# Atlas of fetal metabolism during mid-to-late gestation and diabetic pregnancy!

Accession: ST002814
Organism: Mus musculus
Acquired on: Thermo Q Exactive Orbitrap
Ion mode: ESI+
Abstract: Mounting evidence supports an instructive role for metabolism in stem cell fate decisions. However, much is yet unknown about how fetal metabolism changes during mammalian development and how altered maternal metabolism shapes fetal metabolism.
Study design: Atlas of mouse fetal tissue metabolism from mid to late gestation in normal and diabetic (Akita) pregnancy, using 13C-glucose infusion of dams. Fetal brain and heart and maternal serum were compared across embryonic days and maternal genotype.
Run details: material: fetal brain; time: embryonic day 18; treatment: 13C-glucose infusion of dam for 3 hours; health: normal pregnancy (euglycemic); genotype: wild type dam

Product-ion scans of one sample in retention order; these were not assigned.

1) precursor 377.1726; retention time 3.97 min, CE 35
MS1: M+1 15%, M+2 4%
212.095	100

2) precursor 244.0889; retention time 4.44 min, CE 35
113.035	100
227.085	90
86.097	75
132.065	63
125.108	62
142.032	58
178.095	30

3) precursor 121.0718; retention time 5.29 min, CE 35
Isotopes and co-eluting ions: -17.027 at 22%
118.035	100
100.025	90
97.537	12
50.084	11

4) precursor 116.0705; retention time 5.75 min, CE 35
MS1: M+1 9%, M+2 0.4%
70.066	100
116.071	46

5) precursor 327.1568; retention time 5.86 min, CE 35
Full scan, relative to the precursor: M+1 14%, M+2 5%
212.095	100

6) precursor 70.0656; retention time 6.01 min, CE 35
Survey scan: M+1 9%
70.066	100
68.050	1

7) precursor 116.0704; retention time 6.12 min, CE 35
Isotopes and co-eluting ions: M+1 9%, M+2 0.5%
70.066	100
116.071	49

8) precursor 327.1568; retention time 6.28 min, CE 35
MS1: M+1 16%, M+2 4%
212.094	100

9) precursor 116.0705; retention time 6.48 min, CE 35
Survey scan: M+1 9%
70.066	100
116.071	48

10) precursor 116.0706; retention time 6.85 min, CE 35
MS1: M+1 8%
70.066	100
116.071	46

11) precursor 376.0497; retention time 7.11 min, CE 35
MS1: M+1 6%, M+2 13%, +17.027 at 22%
126.022	100

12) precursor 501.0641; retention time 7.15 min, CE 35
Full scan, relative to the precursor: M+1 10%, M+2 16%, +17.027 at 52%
126.022	100
251.036	5

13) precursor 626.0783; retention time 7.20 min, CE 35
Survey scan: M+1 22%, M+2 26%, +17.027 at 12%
126.022	100
251.036	29

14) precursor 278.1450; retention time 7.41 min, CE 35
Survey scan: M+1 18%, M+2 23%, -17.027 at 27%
132.077	100
90.055	13

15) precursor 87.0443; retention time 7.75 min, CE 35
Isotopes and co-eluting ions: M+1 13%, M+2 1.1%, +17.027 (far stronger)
87.044	100
70.037	27
69.053	2
69.034	1

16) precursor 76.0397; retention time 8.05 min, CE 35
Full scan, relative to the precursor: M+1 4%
76.040	100
74.002	3
56.138	3

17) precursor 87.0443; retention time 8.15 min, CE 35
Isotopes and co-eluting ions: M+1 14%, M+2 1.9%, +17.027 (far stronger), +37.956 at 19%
87.044	100
70.037	29
69.053	2

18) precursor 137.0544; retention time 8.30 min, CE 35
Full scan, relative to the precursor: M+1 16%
76.031	100
91.050	69
96.045	30
56.942	25

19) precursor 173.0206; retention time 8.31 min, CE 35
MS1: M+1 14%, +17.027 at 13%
98.984	100
116.995	4

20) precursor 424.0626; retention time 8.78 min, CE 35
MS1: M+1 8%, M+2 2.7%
142.026	100

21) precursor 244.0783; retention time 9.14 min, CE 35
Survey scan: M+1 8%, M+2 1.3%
203.052	100

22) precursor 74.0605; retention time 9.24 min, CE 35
58.066	100
64.642	52
63.052	52
58.021	51

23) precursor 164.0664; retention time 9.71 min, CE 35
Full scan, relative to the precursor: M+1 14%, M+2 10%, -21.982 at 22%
120.081	100
124.087	96
118.086	66
124.887	34
99.954	34
73.065	32
95.909	31
99.962	30
83.017	30
96.868	29
56.891	27

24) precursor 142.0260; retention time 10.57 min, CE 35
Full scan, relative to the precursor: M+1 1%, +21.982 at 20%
142.026	100
86.599	65
91.284	61
97.137	59
93.257	50
70.078	48
71.610	46
60.178	38

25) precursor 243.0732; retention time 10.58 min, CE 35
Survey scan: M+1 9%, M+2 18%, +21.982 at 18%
137.809	100
67.503	79
116.183	79
143.123	78
165.189	76
68.438	71
50.343	68

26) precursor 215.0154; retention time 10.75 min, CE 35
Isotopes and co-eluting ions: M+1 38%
215.016	100
108.981	43
151.195	29

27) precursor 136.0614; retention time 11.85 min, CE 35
136.061	100
82.971	4
82.998	3

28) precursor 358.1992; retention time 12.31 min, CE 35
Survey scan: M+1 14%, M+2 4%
212.094	100

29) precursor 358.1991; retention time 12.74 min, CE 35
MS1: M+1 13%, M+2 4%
212.094	100

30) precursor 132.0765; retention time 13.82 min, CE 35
132.077	100
90.055	96
86.097	72
86.061	27
114.055	24

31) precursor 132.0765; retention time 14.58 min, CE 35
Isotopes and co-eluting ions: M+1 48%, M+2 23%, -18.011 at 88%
90.055	100
86.097	98
132.077	96
86.060	28

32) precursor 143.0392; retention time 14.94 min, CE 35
120.024	100
97.008	18
102.013	3

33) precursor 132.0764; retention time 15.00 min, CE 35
132.077	100
86.097	81
90.056	76
86.061	37
65.035	19

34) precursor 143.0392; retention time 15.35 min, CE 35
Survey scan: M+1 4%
120.023	100
97.008	15
143.040	4

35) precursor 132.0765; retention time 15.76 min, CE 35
90.056	100
86.097	91
132.077	80
86.061	30
58.054	26

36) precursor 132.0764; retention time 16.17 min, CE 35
86.097	100
90.055	54
86.061	40
132.076	28
54.976	22

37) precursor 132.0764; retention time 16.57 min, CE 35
86.097	100
132.077	75
90.055	72
95.087	27
68.050	22

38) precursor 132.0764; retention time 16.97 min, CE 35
86.097	100
90.055	60
132.076	42
86.060	27

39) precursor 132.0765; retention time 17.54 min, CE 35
86.097	100
90.056	59
114.055	46
132.077	43
104.010	31

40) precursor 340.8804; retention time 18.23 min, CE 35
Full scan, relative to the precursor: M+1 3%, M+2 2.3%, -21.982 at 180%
128.953	100
234.919	3

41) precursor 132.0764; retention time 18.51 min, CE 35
86.097	100
90.055	68
132.076	37
59.942	28

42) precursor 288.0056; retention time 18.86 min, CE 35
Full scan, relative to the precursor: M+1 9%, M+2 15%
243.981	100
91.287	47
117.540	25
56.990	24
55.045	23
139.189	23
62.415	23
79.417	23
129.339	22

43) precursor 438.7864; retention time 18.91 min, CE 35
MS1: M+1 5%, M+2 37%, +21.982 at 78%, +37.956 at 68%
176.875	100

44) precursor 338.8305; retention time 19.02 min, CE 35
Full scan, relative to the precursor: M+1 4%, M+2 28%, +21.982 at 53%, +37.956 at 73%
176.875	100
94.930	4

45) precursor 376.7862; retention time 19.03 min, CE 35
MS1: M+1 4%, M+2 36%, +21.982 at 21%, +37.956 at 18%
176.875	100

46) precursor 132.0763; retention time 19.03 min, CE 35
86.097	100
132.077	39
90.055	36
70.084	26
125.985	25

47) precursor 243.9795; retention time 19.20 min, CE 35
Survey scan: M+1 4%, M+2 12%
207.942	100
111.672	91
107.723	88
95.520	86
76.480	85
180.562	84
64.500	83

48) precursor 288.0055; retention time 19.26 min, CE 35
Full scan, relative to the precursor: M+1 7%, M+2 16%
243.981	100
259.526	28
95.164	26
118.391	26
68.804	25
106.194	25
81.230	25
117.249	23
67.222	22
52.774	22
73.737	22
50.422	21

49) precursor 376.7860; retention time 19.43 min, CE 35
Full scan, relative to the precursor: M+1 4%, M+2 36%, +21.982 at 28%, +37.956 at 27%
176.875	100

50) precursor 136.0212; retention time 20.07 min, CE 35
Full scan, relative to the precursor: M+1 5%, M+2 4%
136.021	100
103.019	4
56.964	3

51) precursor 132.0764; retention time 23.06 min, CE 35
132.077	100
90.055	87
86.097	58
86.060	41
67.899	20

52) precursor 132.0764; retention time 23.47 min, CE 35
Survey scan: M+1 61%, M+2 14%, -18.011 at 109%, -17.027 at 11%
90.055	100
132.077	71
86.097	62
86.061	29
95.995	18

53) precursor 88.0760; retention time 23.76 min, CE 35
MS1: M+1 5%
72.081	100

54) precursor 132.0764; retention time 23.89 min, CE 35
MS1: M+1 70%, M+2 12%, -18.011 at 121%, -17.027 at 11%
132.077	100
90.055	92
86.097	62
114.092	28
86.061	28

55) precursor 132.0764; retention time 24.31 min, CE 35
132.077	100
90.055	97
86.097	58
126.856	37
86.061	33

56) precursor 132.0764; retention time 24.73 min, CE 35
86.097	100
90.055	68
132.077	56
61.004	27

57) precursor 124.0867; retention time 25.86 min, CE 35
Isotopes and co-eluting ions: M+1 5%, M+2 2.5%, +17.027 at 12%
124.087	100
83.061	6
